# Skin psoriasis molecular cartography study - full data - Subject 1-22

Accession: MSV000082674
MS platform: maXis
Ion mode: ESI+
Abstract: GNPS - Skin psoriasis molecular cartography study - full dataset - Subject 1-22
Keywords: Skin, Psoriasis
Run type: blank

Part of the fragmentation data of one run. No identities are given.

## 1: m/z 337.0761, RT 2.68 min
#m/z (Th)	relative abundance
176.086	2
189.107	4
191.102	3
191.144	4
204.186	3
205.098	5
226.072	4
233.074	6
254.134	3
279.197	3
292.250	4
297.079	3
299.065	6
301.227	4
301.264	3
303.234	3
317.214	5
319.199	3
319.896	3
321.234	2
335.216	18
337.076	100

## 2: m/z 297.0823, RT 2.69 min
#m/z (Th)	relative abundance
95.018	20
109.098	17
111.121	24
116.063	15
165.126	39
195.101	31
225.037	35
227.017	32
248.988	20
263.171	14
266.994	52
268.236	15
277.215	23
279.236	42
281.051	31
281.155	31
281.182	18
282.052	15
283.028	100
295.162	29
295.213	29
297.081	38

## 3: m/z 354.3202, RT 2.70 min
#m/z (Th)	relative abundance
107.051	7
125.061	10
129.056	8
147.114	8
175.115	7
177.128	9
184.074	7
231.094	8
245.170	7
251.279	9
263.201	10
263.241	9
288.996	7
296.277	8
309.212	8
313.293	29
314.304	12
331.301	100
332.302	26
337.233	11
349.317	8
354.319	47

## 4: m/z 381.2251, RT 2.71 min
#m/z (Th)	relative abundance
108.999	15
121.101	12
204.108	14
210.078	15
233.064	13
235.206	12
269.083	9
319.253	8
331.199	10
333.219	9
343.229	16
345.272	8
347.267	8
361.231	14
363.223	11
363.277	9
365.299	11
378.342	11
379.207	20
379.256	14
379.285	21
381.220	100

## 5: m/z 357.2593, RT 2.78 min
#m/z (Th)	relative abundance
95.011	8
115.073	10
119.087	12
125.102	9
125.137	11
139.054	13
177.085	12
186.126	8
191.121	9
221.154	10
227.129	12
240.262	15
258.224	11
276.203	10
297.276	9
313.289	8
323.262	9
332.303	20
339.242	9
355.288	12
355.328	24
357.260	100

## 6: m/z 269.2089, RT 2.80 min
#m/z (Th)	relative abundance
119.080	16
153.098	18
184.176	17
185.157	17
207.207	7
209.182	20
213.184	12
214.195	11
223.063	17
231.207	13
235.201	6
251.197	12
253.127	16
269.208	100

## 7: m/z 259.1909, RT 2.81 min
#m/z (Th)	relative abundance
101.059	50
111.047	35
129.053	35
139.138	8
147.066	9
171.112	15
185.120	100
186.117	9
199.098	9
203.129	42
225.113	10
230.243	18
232.117	6
238.130	9
240.204	8
240.241	14
241.233	10
259.189	37

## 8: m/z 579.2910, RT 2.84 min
#m/z (Th)	relative abundance
91.052	8
109.104	8
122.112	11
165.089	12
166.093	11
175.137	9
193.085	14
213.089	10
228.109	11
248.166	10
254.189	9
287.170	8
299.108	10
301.140	100
302.139	19
361.170	11
405.202	11
493.012	11
520.696	11
547.371	8
564.079	8
577.340	19

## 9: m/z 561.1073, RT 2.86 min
#m/z (Th)	relative abundance
117.058	31
127.114	26
199.101	29
213.115	54
223.068	43
228.074	32
229.021	31
279.167	24
285.042	27
293.209	28
297.240	28
302.058	34
303.187	30
309.230	28
348.980	36
356.076	28
400.303	25
417.299	30
529.338	26
541.431	25
559.321	39
561.114	100

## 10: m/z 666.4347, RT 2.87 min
#m/z (Th)	relative abundance
98.065	5
117.051	5
124.997	5
141.059	5
184.076	100
185.080	7
186.074	5
190.176	6
201.132	6
223.141	5
318.218	5
365.311	5
367.277	7
410.172	5
550.336	5
584.412	5
631.416	5
633.407	6
647.447	5
663.405	8
663.440	8
666.443	92

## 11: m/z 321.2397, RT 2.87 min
#m/z (Th)	relative abundance
136.071	16
183.123	10
276.164	15
283.017	12
303.170	10
305.265	9
319.138	5
319.238	28
321.241	100

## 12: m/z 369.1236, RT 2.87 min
#m/z (Th)	relative abundance
95.050	24
233.036	28
251.051	26
267.185	20
288.162	23
303.015	30
307.947	11
310.216	11
311.181	17
311.288	38
313.222	24
323.270	24
324.323	30
327.080	100
328.069	17
329.290	22
345.212	23
349.281	22
350.303	21
351.305	35
367.267	39
367.310	25

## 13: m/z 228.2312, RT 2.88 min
#m/z (Th)	relative abundance
129.092	18
209.149	6
209.187	19
228.230	100

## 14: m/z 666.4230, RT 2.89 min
#m/z (Th)	relative abundance
101.075	18
115.077	14
159.121	14
184.077	100
185.074	30
185.144	16
193.053	20
215.170	15
217.121	15
237.139	19
249.180	14
283.201	15
302.274	16
321.260	18
323.148	16
326.124	14
487.339	17
643.585	25
655.394	16
663.450	16
664.414	36
666.431	96

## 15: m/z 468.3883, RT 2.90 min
#m/z (Th)	relative abundance
134.090	14
139.075	14
141.161	17
173.077	14
175.096	20
189.122	16
209.045	20
214.177	19
221.118	14
237.144	23
277.216	18
283.148	22
283.175	100
284.186	65
300.058	14
305.242	19
426.216	14
447.312	15
449.329	23
451.319	29
451.365	21
466.320	45

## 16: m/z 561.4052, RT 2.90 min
#m/z (Th)	relative abundance
101.071	100
144.096	34
165.077	25
189.166	32
231.132	33
238.084	26
245.149	28
262.155	33
265.109	33
265.185	37
266.186	30
289.152	21
299.257	27
301.153	29
339.189	21
375.296	30
411.222	24
455.375	27
523.354	29
527.385	24
528.371	26
559.338	31

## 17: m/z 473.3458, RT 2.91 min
#m/z (Th)	relative abundance
89.063	9
111.052	9
112.118	10
143.079	8
153.094	9
163.111	8
165.063	8
174.088	10
194.113	11
212.097	8
237.141	8
275.271	8
293.233	12
297.136	8
327.277	8
337.216	8
339.274	11
379.303	8
437.338	8
454.335	8
455.342	12
473.343	100

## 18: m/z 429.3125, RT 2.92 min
#m/z (Th)	relative abundance
97.100	4
109.064	7
109.105	6
111.113	3
173.075	4
211.208	6
225.964	3
227.136	3
252.248	4
268.971	3
287.227	3
324.324	100
325.330	31
326.335	4
327.186	4
327.209	9
349.236	6
383.363	5
401.338	3
412.321	3
427.224	4
427.394	17

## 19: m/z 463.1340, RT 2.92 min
#m/z (Th)	relative abundance
167.053	14
207.032	8
209.016	9
223.064	88
224.065	16
225.044	44
226.043	14
227.027	8
248.982	8
265.020	11
281.052	15
283.033	10
285.010	9
297.082	73
298.083	21
299.062	100
300.059	33
355.071	19
359.035	8
371.097	24
372.106	8
461.348	8

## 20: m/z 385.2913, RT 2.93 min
#m/z (Th)	relative abundance
77.007	13
109.066	8
165.090	7
217.197	9
223.174	12
257.161	9
265.215	10
289.214	10
296.321	9
308.273	7
309.248	9
327.264	7
343.158	5
344.204	8
365.170	9
368.394	7
383.284	9
383.340	10
383.445	6
385.297	100

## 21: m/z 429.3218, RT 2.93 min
#m/z (Th)	relative abundance
99.079	6
127.070	9
145.124	7
172.091	5
185.080	11
219.210	6
264.178	10
271.261	7
299.268	6
324.326	100
325.334	31
327.268	4
330.252	7
357.251	7
357.323	5
359.023	7
369.185	6
373.307	6
385.274	3
427.391	35
429.321	60

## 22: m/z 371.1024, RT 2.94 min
#m/z (Th)	relative abundance
137.131	12
141.091	16
167.151	14
197.085	11
199.184	13
229.185	12
248.991	13
252.251	11
268.979	15
273.100	17
283.028	11
285.016	53
325.219	12
337.265	18
352.322	16
353.261	15
355.074	100
356.077	24
357.073	22
358.058	15
369.298	23
369.377	13

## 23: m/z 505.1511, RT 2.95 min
#m/z (Th)	relative abundance
115.075	21
134.098	27
138.066	33
147.049	33
219.095	24
223.064	35
223.173	22
224.131	25
236.131	23
280.986	25
341.003	26
345.214	22
359.028	100
360.019	41
361.033	35
383.285	22
432.082	21
432.331	25
445.117	74
446.118	44
447.109	44
503.318	37

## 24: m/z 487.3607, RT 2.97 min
#m/z (Th)	relative abundance
99.080	6
128.070	5
153.095	5
173.128	4
175.106	5
175.150	3
181.119	10
195.058	4
201.177	4
210.133	4
211.138	5
212.762	4
235.077	4
245.139	8
269.128	4
271.207	4
313.268	11
344.322	3
423.251	4
451.384	3
469.340	4
487.359	100

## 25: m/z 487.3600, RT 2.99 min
#m/z (Th)	relative abundance
95.085	4
124.087	5
149.136	4
175.126	4
181.089	5
191.144	4
219.214	5
232.083	4
234.079	5
235.098	4
245.143	8
249.165	4
263.067	4
279.164	4
279.227	4
340.305	4
365.218	4
390.119	4
453.239	5
469.351	10
485.100	5
487.359	100

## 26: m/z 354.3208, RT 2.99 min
#m/z (Th)	relative abundance
95.014	8
97.067	3
117.074	6
129.069	3
131.094	4
135.086	5
142.114	5
151.146	3
169.156	5
209.220	3
285.002	5
313.292	22
314.294	7
315.281	3
331.303	100
332.305	22
333.306	5
335.295	13
336.309	8
349.320	4
352.319	16
354.318	78

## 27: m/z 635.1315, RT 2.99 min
#m/z (Th)	relative abundance
133.106	6
148.043	5
177.107	6
201.158	4
217.107	5
226.047	4
234.118	4
239.046	5
260.996	8
336.272	4
337.022	47
338.029	6
373.091	5
393.085	29
394.090	5
469.109	9
470.120	6
525.181	20
526.180	9
581.241	100
582.236	17
635.130	39

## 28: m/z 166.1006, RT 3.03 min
#m/z (Th)	relative abundance
124.086	26
125.083	9
166.097	100

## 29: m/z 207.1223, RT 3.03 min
#m/z (Th)	relative abundance
85.040	7
148.090	12
151.108	3
165.117	40
167.110	15
207.126	100

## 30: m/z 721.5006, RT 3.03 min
#m/z (Th)	relative abundance
97.067	26
117.090	100
126.072	19
138.108	20
153.093	27
157.122	37
175.132	56
191.142	20
229.136	19
233.171	78
270.129	21
291.218	27
349.260	49
353.273	20
369.230	21
391.280	26
449.279	23
581.420	20
633.487	20
669.495	22
719.448	39
719.559	26

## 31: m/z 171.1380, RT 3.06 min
#m/z (Th)	relative abundance
131.150	4
171.134	100

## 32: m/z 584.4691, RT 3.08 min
#m/z (Th)	relative abundance
90.064	8
111.120	10
123.081	8
127.085	9
133.084	17
134.090	7
135.123	7
169.081	7
171.107	6
177.117	33
197.094	7
221.229	10
299.312	7
327.201	8
346.983	12
397.338	7
508.128	8
523.413	7
567.456	35
568.460	8
579.278	9
584.469	100

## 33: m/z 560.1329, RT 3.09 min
#m/z (Th)	relative abundance
163.154	7
188.101	5
189.118	7
223.067	12
224.059	9
225.062	19
226.058	7
227.060	8
269.193	5
288.006	13
297.080	8
298.093	6
299.066	6
300.076	11
301.073	5
310.284	5
358.072	10
373.095	13
374.107	12
375.103	10
376.064	4
560.131	100

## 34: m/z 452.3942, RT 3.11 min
#m/z (Th)	relative abundance
103.047	9
107.069	8
121.062	8
125.095	10
133.084	8
239.147	30
240.151	12
251.168	9
276.205	11
289.176	8
315.164	8
347.254	8
361.305	8
391.331	16
404.276	8
405.191	8
416.364	9
435.367	100
436.371	43
437.200	8
437.369	10
452.401	20

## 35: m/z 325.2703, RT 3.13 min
#m/z (Th)	relative abundance
111.080	9
203.185	9
250.998	10
267.231	14
279.242	5
281.162	5
291.271	8
291.307	6
303.275	9
325.270	100

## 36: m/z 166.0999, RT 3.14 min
#m/z (Th)	relative abundance
107.058	5
124.086	13
134.819	1
166.097	100

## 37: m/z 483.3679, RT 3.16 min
#m/z (Th)	relative abundance
109.099	6
125.096	10
169.088	3
172.105	3
173.135	3
174.142	4
179.182	3
185.116	3
189.112	12
193.130	4
201.158	4
203.175	4
217.159	4
227.130	8
228.132	3
281.102	4
305.281	4
314.162	3
425.343	9
463.394	3
481.351	10
483.366	100

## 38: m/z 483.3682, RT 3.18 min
#m/z (Th)	relative abundance
127.078	8
157.079	6
163.075	7
165.034	5
167.086	4
171.098	17
189.108	9
190.112	5
211.089	4
214.046	5
223.062	6
227.127	6
239.233	9
244.128	5
317.211	5
355.179	5
389.321	5
425.337	9
465.390	5
481.351	10
481.387	4
483.364	100

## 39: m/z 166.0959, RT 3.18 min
#m/z (Th)	relative abundance
107.058	4
124.085	11
125.092	5
140.093	3
148.081	3
166.096	100

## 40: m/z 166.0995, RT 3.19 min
#m/z (Th)	relative abundance
122.072	8
124.087	18
125.068	4
125.107	5
166.098	100

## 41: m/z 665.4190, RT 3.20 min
#m/z (Th)	relative abundance
99.046	18
99.081	10
108.087	11
115.076	12
117.094	18
126.065	16
176.135	9
183.059	13
211.098	15
283.258	8
293.173	10
293.221	10
306.168	8
323.244	10
373.197	10
407.319	9
417.292	10
643.598	9
644.592	11
663.410	18
663.464	44
665.422	100

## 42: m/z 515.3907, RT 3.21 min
#m/z (Th)	relative abundance
95.049	35
99.047	44
113.130	23
159.114	20
169.095	25
179.142	27
187.131	26
187.153	20
198.154	18
239.149	18
245.119	21
246.150	21
248.164	22
291.223	26
313.273	29
327.293	26
350.352	21
355.026	23
377.210	27
495.410	20
497.372	22
515.390	100

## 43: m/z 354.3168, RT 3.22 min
#m/z (Th)	relative abundance
95.015	6
97.046	4
97.065	3
109.105	6
113.095	3
114.075	3
117.071	3
131.093	5
163.119	4
185.150	3
189.147	3
223.090	4
251.291	3
292.307	3
313.292	7
317.314	3
331.301	100
332.306	19
333.305	3
349.314	4
350.322	5
354.317	70

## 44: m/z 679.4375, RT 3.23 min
#m/z (Th)	relative abundance
117.092	2
167.090	2
175.130	2
177.133	2
197.081	3
199.132	2
213.110	2
219.138	2
227.131	3
262.191	2
291.220	3
313.282	2
323.181	2
367.198	3
384.207	2
423.197	3
465.356	2
491.335	6
492.343	4
505.347	4
677.431	9
679.441	100

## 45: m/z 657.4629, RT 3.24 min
#m/z (Th)	relative abundance
81.029	10
117.091	9
151.110	11
157.083	16
175.134	11
213.110	52
214.121	11
227.125	43
228.134	13
231.154	15
239.236	12
383.211	63
384.222	15
401.217	100
402.222	27
463.362	12
469.349	54
470.358	10
483.368	32
484.386	11
519.121	11
639.443	27

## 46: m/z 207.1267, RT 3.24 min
#m/z (Th)	relative abundance
84.082	12
111.073	5
165.115	50
166.100	13
207.125	100

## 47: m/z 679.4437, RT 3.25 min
#m/z (Th)	relative abundance
103.072	9
115.075	14
116.993	8
117.090	24
133.085	14
146.059	8
148.097	8
157.125	8
168.046	8
169.037	15
175.131	14
216.100	9
233.176	12
234.183	8
313.275	7
371.232	8
401.212	10
425.299	7
627.417	9
677.440	20
677.494	11
679.444	100

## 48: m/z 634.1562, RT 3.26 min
#m/z (Th)	relative abundance
223.057	7
225.064	6
226.055	7
284.999	5
287.012	8
300.075	10
355.069	8
356.068	5
357.066	7
358.068	12
359.071	9
360.032	7
372.102	10
373.094	13
374.099	24
375.089	8
407.381	6
425.374	6
443.383	7
597.438	6
631.443	5
634.150	100

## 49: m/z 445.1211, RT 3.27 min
#m/z (Th)	relative abundance
145.102	29
149.096	18
169.038	18
189.170	17
208.043	17
225.045	26
227.189	20
283.249	19
339.307	25
342.013	21
357.054	21
359.028	100
362.020	22
411.362	18
425.345	26
425.375	20
427.347	45
427.384	24
428.365	25
429.081	51
430.088	23
443.383	19

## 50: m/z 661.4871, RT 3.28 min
#m/z (Th)	relative abundance
101.096	3
111.056	4
117.094	4
133.093	4
135.102	4
143.108	3
163.110	4
175.115	4
179.122	4
227.124	3
233.176	4
235.181	5
351.188	3
395.302	3
437.365	4
444.358	3
475.371	3
484.366	4
627.473	3
658.553	4
659.474	7
661.487	100

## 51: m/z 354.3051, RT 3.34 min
#m/z (Th)	relative abundance
99.058	6
101.041	5
117.071	12
120.046	4
131.087	13
147.086	12
155.125	4
161.098	5
166.111	5
177.122	5
181.198	5
190.166	5
241.124	4
249.219	4
285.258	9
286.002	4
313.292	12
314.289	6
331.300	100
332.307	23
333.291	10
349.315	13

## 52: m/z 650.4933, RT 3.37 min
#m/z (Th)	relative abundance
101.054	6
113.077	6
115.068	6
177.120	7
189.174	7
193.107	5
211.103	8
233.175	11
291.214	7
292.224	5
293.217	5
391.246	8
441.370	6
462.341	8
462.361	9
463.355	6
507.368	5
634.486	5
647.438	9
648.391	5
648.430	11
650.497	100

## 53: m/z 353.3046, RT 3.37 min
#m/z (Th)	relative abundance
75.026	6
85.050	7
93.037	7
95.015	7
97.103	13
99.065	9
109.099	10
110.065	6
113.076	7
117.077	7
145.102	12
147.081	9
149.101	6
181.202	7
213.151	6
239.239	7
313.294	35
314.290	8
331.305	100
332.307	18
349.308	16
350.311	5

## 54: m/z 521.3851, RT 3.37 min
#m/z (Th)	relative abundance
149.090	18
151.119	19
165.985	28
178.126	25
223.068	65
246.240	19
281.067	27
297.075	19
299.069	39
316.295	18
323.112	22
337.217	20
375.212	18
381.326	19
428.285	23
435.930	22
439.333	25
501.444	17
519.253	19
519.363	100
519.415	19
521.385	92

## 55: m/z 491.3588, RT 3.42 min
#m/z (Th)	relative abundance
100.111	25
130.060	19
168.040	22
168.082	13
205.167	11
209.118	27
233.122	27
233.176	13
235.131	10
251.047	22
263.952	13
309.117	13
363.172	32
364.178	19
407.925	10
417.264	15
419.232	17
443.328	10
473.312	12
476.287	13
489.356	91
491.357	100

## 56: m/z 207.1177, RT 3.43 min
#m/z (Th)	relative abundance
148.087	24
165.114	100
166.097	54
166.120	21
180.110	12

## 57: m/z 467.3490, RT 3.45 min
#m/z (Th)	relative abundance
97.025	25
105.063	20
195.138	11
231.133	12
239.151	19
247.122	12
257.168	18
307.294	5
325.318	15
356.957	17
369.310	12
419.956	9
424.334	12
449.163	15
449.335	19
467.350	100

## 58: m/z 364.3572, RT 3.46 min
#m/z (Th)	relative abundance
97.066	8
121.092	13
122.104	13
279.125	5
349.299	8
364.361	100

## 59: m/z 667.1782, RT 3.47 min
#m/z (Th)	relative abundance
173.118	17
206.116	13
207.030	12
225.049	11
227.018	14
239.094	18
241.089	13
281.047	12
299.059	22
301.058	15
341.023	12
343.001	11
344.980	13
355.063	21
359.027	71
360.021	11
429.086	100
430.085	27
431.091	30
446.120	11
665.429	11
665.466	13

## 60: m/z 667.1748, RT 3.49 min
#m/z (Th)	relative abundance
102.100	12
163.149	9
167.059	11
175.132	13
225.046	11
239.090	16
299.061	25
303.015	13
313.117	10
341.013	19
342.308	11
346.007	10
355.074	34
359.031	23
360.028	20
419.209	10
429.091	100
430.082	27
431.087	20
432.089	10
663.503	14
665.469	20
